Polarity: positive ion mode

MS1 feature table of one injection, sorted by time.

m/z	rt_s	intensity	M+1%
466.261	835	1.2e1	-
143.960	836	5.4e1	-
140.996	836	5.2e1	-
165.990	836	1.6e1	-
399.305	836	1.3e1	-
101.508	837	1.2e1	-
619.441	837	1.2e1	-
245.887	837	2.2e1	-
142.993	838	2.1e1	-
284.915	839	2.2e1	-
113.964	839	1.4e1	-
158.962	840	2.2e1	-
340.364	840	2.8e1	-
550.551	840	1.1e1	-
286.912	840	1.1e1	-
566.569	840	1.0e1	-
354.923	841	9.1e0	-
243.887	842	4.8e1	-
110.019	842	2.1e1	-
662.663	842	9.1e0	-
715.186	843	9.1e0	-
101.507	844	1.4e1	-
340.352	844	1.2e1	-
137.968	844	1.1e1	-
114.018	844	9.1e0	-
100.959	844	1.1e1	-
101.067	845	1.7e1	-
284.911	846	2.4e1	-
101.010	846	1.3e1	-
141.983	846	4.3e1	-
355.283	846	2.1e1	-
112.517	847	4.1e1	-
145.957	847	2.8e1	-
223.993	847	2.7e1	-
101.072	847	2.5e1	-
241.883	847	2.1e1	-
128.953	847	9.1e0	-
138.979	848	1.1e1	-
594.576	848	9.1e0	-
186.986	848	2.5e1	-
399.312	848	1.9e1	-
263.241	848	1.7e1	-
422.382	848	1.5e1	-
550.528	848	1.0e1	-
510.442	849	1.4e1	-
101.009	849	1.3e1	-
244.885	849	1.2e1	-
125.967	849	1.0e1	-
113.967	849	1.5e1	-
149.029	849	9.2e0	-
286.909	849	9.1e0	-
604.580	850	1.2e1	-
101.510	850	1.2e1	-
241.881	850	1.3e1	-
352.319	851	1.3e1	-
927.227	852	1.2e1	-
497.305	853	4.7e1	-
271.090	853	2.0e1	-
113.964	853	1.5e1	-
256.910	853	1.3e1	-
114.016	853	1.1e1	-
271.085	854	2.0e1	-
243.888	854	5.0e1	24
606.603	854	1.3e1	-
161.977	854	1.1e1	-
564.542	854	1.0e1	-
598.513	854	9.1e0	-
141.985	855	4.9e1	-
335.256	855	2.8e1	-
425.305	855	1.0e1	-
384.193	855	4.6e1	44
813.379	855	2.5e1	-
767.397	855	1.1e1	-
497.310	856	4.2e1	-
284.908	856	2.7e1	-
110.019	856	1.9e1	-
729.509	856	1.3e1	-
739.424	856	1.2e1	-
117.962	856	1.2e1	-
728.491	856	3.2e1	-
385.190	856	2.4e1	47
241.885	856	2.0e1	-
399.307	856	1.7e1	-
815.379	856	1.3e1	-
663.460	856	1.1e1	-
813.398	857	2.1e1	-
831.295	857	9.4e0	-
141.959	857	1.7e1	-
144.989	857	1.5e1	-
620.603	857	1.4e1	-
311.259	857	1.3e1	-
616.411	858	5.9e1	-
672.432	858	2.8e1	-
539.205	858	1.2e1	-
667.394	858	1.0e1	-
617.425	859	5.5e1	50
186.983	859	4.3e1	-
573.385	859	1.7e1	-
468.456	859	9.1e0	-
381.240	859	9.1e0	-
617.417	859	4.9e1	-
580.579	859	1.4e1	-
574.400	859	1.3e1	-
245.885	860	1.9e1	-
589.394	860	9.1e0	-
650.654	860	9.1e0	-
142.989	860	2.4e1	-
144.968	860	9.1e0	-
112.518	861	3.2e1	-
385.184	861	1.8e1	-
399.300	861	1.4e1	-
256.914	861	1.4e1	-
606.594	861	1.1e1	-
117.959	862	1.4e1	-
594.612	862	9.1e0	-
100.960	862	1.1e1	-
622.631	863	1.3e1	-
616.572	863	1.2e1	-
245.878	863	3.7e1	-
223.991	863	1.9e1	-
576.535	863	1.2e1	-
113.964	863	1.1e1	-
186.978	864	3.4e1	-
140.996	864	5.0e1	-
101.068	864	2.0e1	-
480.460	864	1.6e1	-
592.583	864	1.3e1	-
137.963	864	1.0e1	-
450.404	864	9.8e0	-
100.012	865	2.0e1	-
114.016	865	1.2e1	-
284.917	865	2.2e1	-
604.576	865	1.2e1	-
182.967	866	2.7e1	-
606.595	866	1.2e1	-
115.966	866	3.3e1	-
145.955	866	2.5e1	-
165.992	866	2.1e1	-
609.612	866	1.1e1	-
290.606	866	9.1e0	-
399.308	867	2.0e1	-
578.553	867	1.3e1	-
125.972	867	1.2e1	-
520.475	867	1.0e1	-
142.994	867	2.3e1	-
355.286	867	2.2e1	-
554.569	867	1.7e1	-
144.985	867	1.4e1	-
117.963	867	1.3e1	-
592.568	867	1.2e1	-
141.986	868	4.3e1	-
632.608	868	1.3e1	-
522.500	868	1.1e1	-
101.072	868	2.3e1	-
355.273	868	1.8e1	-
562.540	868	1.2e1	-
243.888	869	5.8e1	21
660.647	869	9.1e0	44
141.981	869	4.7e1	-
284.915	869	2.5e1	-
110.018	869	1.5e1	-
715.208	869	1.3e1	-
492.448	869	1.3e1	-
270.598	869	1.1e1	-
182.964	870	3.1e1	-
448.249	870	2.7e1	-
620.607	870	1.5e1	-
510.512	870	1.5e1	-
501.328	870	1.4e1	-
546.511	870	9.8e0	-
158.965	871	1.5e1	-
101.009	871	1.4e1	-
576.555	871	1.8e1	-
256.917	871	1.5e1	-
466.435	872	1.9e1	-
101.069	872	1.7e1	-
715.194	872	1.0e1	-
145.957	872	2.6e1	-
604.575	872	1.5e1	-
149.027	872	9.6e0	-
594.599	873	1.5e1	-
154.971	873	1.0e1	-
115.969	873	2.0e1	-
494.467	873	1.2e1	-
662.673	873	1.2e1	-
112.086	873	1.1e1	-
466.268	874	3.4e1	-
271.095	874	1.8e1	-
448.250	874	3.3e1	-
566.555	874	1.8e1	-
244.884	874	1.7e1	-
512.513	874	9.4e0	-
140.996	875	5.4e1	-
539.195	875	3.7e1	-
778.542	875	1.5e1	-
138.978	875	1.4e1	-
113.968	875	1.2e1	-
596.603	875	1.2e1	-
524.531	875	1.1e1	-
607.188	875	9.1e0	-
